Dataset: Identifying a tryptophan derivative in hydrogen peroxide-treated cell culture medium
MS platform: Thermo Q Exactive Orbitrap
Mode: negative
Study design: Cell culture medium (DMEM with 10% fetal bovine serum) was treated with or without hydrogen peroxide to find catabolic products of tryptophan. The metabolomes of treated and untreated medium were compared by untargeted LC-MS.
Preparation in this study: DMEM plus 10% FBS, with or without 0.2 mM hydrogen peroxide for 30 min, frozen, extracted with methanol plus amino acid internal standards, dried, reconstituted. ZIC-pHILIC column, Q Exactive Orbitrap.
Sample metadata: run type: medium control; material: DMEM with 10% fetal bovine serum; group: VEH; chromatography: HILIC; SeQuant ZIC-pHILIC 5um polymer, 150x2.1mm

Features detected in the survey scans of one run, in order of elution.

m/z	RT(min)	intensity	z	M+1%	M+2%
195.029	11.79	3.0e4	-	-	-
140.011	11.79	2.9e4	-	-	-
214.106	11.79	2.8e4	-	-	-
157.051	11.81	7.0e4	-	-	-
93.034	11.81	6.2e4	-	-	-
111.055	11.81	5.1e4	-	-	-
86.024	11.81	4.7e4	-	-	-
171.047	11.81	4.2e4	-	-	-
126.016	11.81	2.6e4	-	-	-
247.093	11.81	2.3e4	-	-	-
298.031	11.81	2.1e4	-	-	-
307.115	11.84	1.4e5	1	13	-
287.102	11.84	1.1e5	-	-	-
222.099	11.84	7.1e4	-	-	-
252.110	11.84	4.8e4	-	-	-
388.015	11.84	4.6e4	-	-	-
309.078	11.84	3.5e4	-	-	-
188.017	11.84	2.6e4	-	-	-
276.049	11.84	2.5e4	-	-	-
223.994	11.84	2.4e4	-	-	-
138.028	11.84	2.3e4	-	-	-
248.984	11.86	1.5e5	-	-	-
231.060	11.86	1.1e5	-	-	-
144.027	11.86	7.6e4	-	-	-
194.905	11.86	6.9e4	-	-	-
326.961	11.86	6.7e4	-	-	-
144.014	11.86	6.2e4	-	-	-
253.132	11.86	5.7e4	-	-	-
116.927	11.86	5.4e4	-	-	-
105.031	11.86	4.7e4	-	-	-
72.008	11.86	4.4e4	-	-	-
217.063	11.86	4.3e4	-	-	-
212.962	11.86	3.8e4	-	-	-
243.071	11.86	3.6e4	-	-	-
279.000	11.86	3.2e4	-	-	-
251.125	11.86	3.2e4	-	-	-
200.023	11.86	3.1e4	-	-	-
248.115	11.86	3.0e4	-	-	-
344.972	11.86	2.7e4	-	-	-
279.997	11.86	2.6e4	-	-	-
235.067	11.86	2.4e4	-	-	-
209.077	11.86	2.4e4	-	-	-
622.995	11.86	2.3e4	-	-	-
145.051	11.88	1.8e5	-	-	-
177.040	11.88	8.1e4	-	-	-
91.039	11.88	8.0e4	-	-	-
159.992	11.88	7.1e4	-	-	-
445.053	11.88	6.1e4	-	-	-
282.008	11.88	4.4e4	-	-	-
175.062	11.88	4.4e4	-	-	-
355.978	11.88	2.5e4	-	-	-
209.012	11.88	2.4e4	-	-	-
285.986	11.90	3.9e4	-	-	-
208.084	11.93	4.4e4	-	-	-
323.029	11.95	1.3e5	-	-	-
324.032	11.95	1.2e5	-	-	-
447.004	11.95	1.1e5	-	-	-
325.036	11.95	1.0e5	-	-	-
303.537	11.95	8.6e4	-	-	-
303.035	11.95	7.9e4	-	-	-
524.982	11.95	4.4e4	-	-	-
295.020	11.95	4.2e4	-	-	-
288.006	11.95	4.0e4	-	-	-
272.954	11.95	3.9e4	-	-	-
393.095	11.95	3.7e4	-	-	-
631.069	11.95	3.5e4	-	-	-
120.980	11.95	3.2e4	-	-	-
139.006	11.95	3.0e4	-	-	-
82.953	11.95	2.8e4	-	-	-
337.055	11.95	2.5e4	-	-	-
547.085	11.95	2.1e4	-	-	-
313.045	11.97	1.4e5	-	-	-
232.010	11.97	1.1e5	-	-	-
192.017	11.97	9.5e4	-	-	-
91.039	11.97	7.4e4	-	-	-
302.534	11.97	7.2e4	-	-	-
170.996	11.97	5.6e4	-	-	-
305.042	11.97	4.0e4	-	-	-
613.142	11.97	3.0e4	-	-	-
404.017	11.97	2.6e4	-	-	-
616.152	11.99	6.9e4	1	20	-
278.034	11.99	2.9e4	-	-	-
363.984	11.99	2.8e4	-	-	-
614.145	11.99	2.4e4	-	-	-
333.998	12.02	6.4e4	-	-	-
73.028	12.02	5.7e4	-	-	-
233.078	12.02	3.1e4	-	-	-
333.002	12.02	2.1e4	-	-	-
324.946	12.04	1.1e5	-	-	-
256.020	12.04	9.7e4	-	-	-
76.038	12.04	4.3e4	-	-	-
342.956	12.04	4.2e4	-	-	-
254.014	12.04	3.2e4	-	-	-
284.138	12.04	2.8e4	-	-	-
251.004	12.04	2.6e4	-	-	-
237.091	12.04	2.5e4	-	-	-
103.021	12.04	2.5e4	-	-	-
331.991	12.04	2.3e4	-	-	-
91.005	12.04	2.1e4	-	-	-
246.968	12.06	1.7e5	-	-	-
129.018	12.06	1.1e5	-	-	-
207.080	12.06	4.3e4	-	-	-
175.024	12.06	4.2e4	-	-	-
130.022	12.06	3.9e4	-	-	-
175.062	12.06	3.8e4	-	-	-
107.052	12.06	3.7e4	-	-	-
154.050	12.06	3.4e4	-	-	-
131.025	12.06	3.4e4	-	-	-
255.024	12.06	2.5e4	-	-	-
511.108	12.06	2.4e4	-	-	-
228.957	12.08	2.5e4	-	-	-
152.081	12.08	2.3e4	-	-	-
96.976	12.11	1.9e5	-	-	-
152.079	12.11	2.8e4	-	-	-
203.067	12.13	4.9e4	-	-	-
96.984	12.13	4.4e4	-	-	-
404.105	12.13	4.1e4	-	-	-
194.024	12.15	9.0e4	1	16	-
94.963	12.15	7.3e4	-	-	-
190.972	12.15	3.3e4	-	-	-
229.083	12.15	2.7e4	-	-	-
216.135	12.15	2.4e4	-	-	-
115.043	12.17	1.7e5	-	-	-
145.051	12.20	1.8e5	1	6	-
163.062	12.20	1.5e5	1	6	-
131.035	12.20	1.5e5	1	6	13
190.017	12.20	1.2e5	-	-	-
136.051	12.20	1.2e5	-	-	-
122.035	12.20	1.1e5	-	-	-
148.051	12.20	1.0e5	-	-	-
80.964	12.20	1.0e5	-	-	-
121.051	12.20	9.2e4	-	-	-
108.019	12.20	7.6e4	-	-	-
157.051	12.20	7.4e4	-	-	-
110.035	12.20	7.2e4	-	-	-
186.078	12.20	6.8e4	-	-	-
150.066	12.20	6.5e4	-	-	-
159.067	12.20	6.1e4	-	-	-
130.040	12.20	6.0e4	-	-	-
171.067	12.20	5.9e4	-	-	-
147.067	12.20	5.2e4	-	-	-
175.062	12.20	4.9e4	-	-	-
95.024	12.20	4.8e4	-	-	-
90.009	12.20	4.7e4	-	-	-
177.077	12.20	4.6e4	-	-	-
189.078	12.20	4.4e4	-	-	-
190.073	12.20	4.1e4	-	-	-
162.066	12.20	4.1e4	-	-	-
137.035	12.20	3.1e4	-	-	-
187.062	12.20	2.9e4	-	-	-
216.089	12.20	2.6e4	-	-	-
165.077	12.20	2.3e4	-	-	-
214.073	12.20	2.3e4	-	-	-
134.046	12.22	1.1e5	-	-	-
118.040	12.22	5.8e4	-	-	-
149.046	12.22	5.7e4	-	-	-
202.073	12.22	3.7e4	-	-	-
116.024	12.22	2.8e4	-	-	-
144.056	12.22	2.8e4	-	-	-
161.046	12.22	2.4e4	-	-	-
172.916	12.22	2.3e4	-	-	-
162.078	12.22	2.2e4	-	-	-
286.912	12.24	5.0e4	-	-	-
174.954	12.27	1.5e5	-	-	-
210.931	12.27	8.7e4	-	-	-
233.924	12.27	3.8e4	-	-	-
236.953	12.27	3.3e4	-	-	-
234.921	12.27	2.8e4	-	-	-
288.909	12.27	2.6e4	-	-	-
238.095	12.27	2.5e4	-	-	-
292.016	12.27	2.3e4	-	-	-
310.902	12.29	6.8e4	-	-	-
292.892	12.29	3.0e4	-	-	-
96.976	12.31	2.0e5	-	-	-
155.946	12.31	3.9e4	-	-	-
160.024	12.31	3.5e4	-	-	-
174.961	12.31	3.2e4	-	-	-
167.996	12.33	3.7e4	-	-	-
145.051	12.36	1.2e5	-	-	-
122.035	12.36	7.8e4	-	-	-
157.051	12.36	4.8e4	-	-	-
171.067	12.36	4.5e4	-	-	-
159.067	12.36	4.3e4	-	-	-
149.996	12.36	3.1e4	-	-	-
198.954	12.38	5.4e4	-	-	-
280.104	12.38	4.3e4	-	-	-
103.030	12.40	1.5e5	-	-	-
101.023	12.40	1.5e5	-	-	-
102.027	12.40	1.0e5	-	-	-
426.023	12.40	9.0e4	-	-	-
194.939	12.40	8.4e4	-	-	-
91.039	12.40	7.6e4	-	-	-
94.997	12.40	6.8e4	-	-	-
152.034	12.40	3.9e4	-	-	-
323.997	12.40	3.7e4	-	-	-
401.974	12.40	3.4e4	-	-	-
212.005	12.40	2.1e4	-	-	-
349.993	12.40	2.1e4	-	-	-
145.051	12.43	1.3e5	-	-	-
134.972	12.43	7.6e4	-	-	-
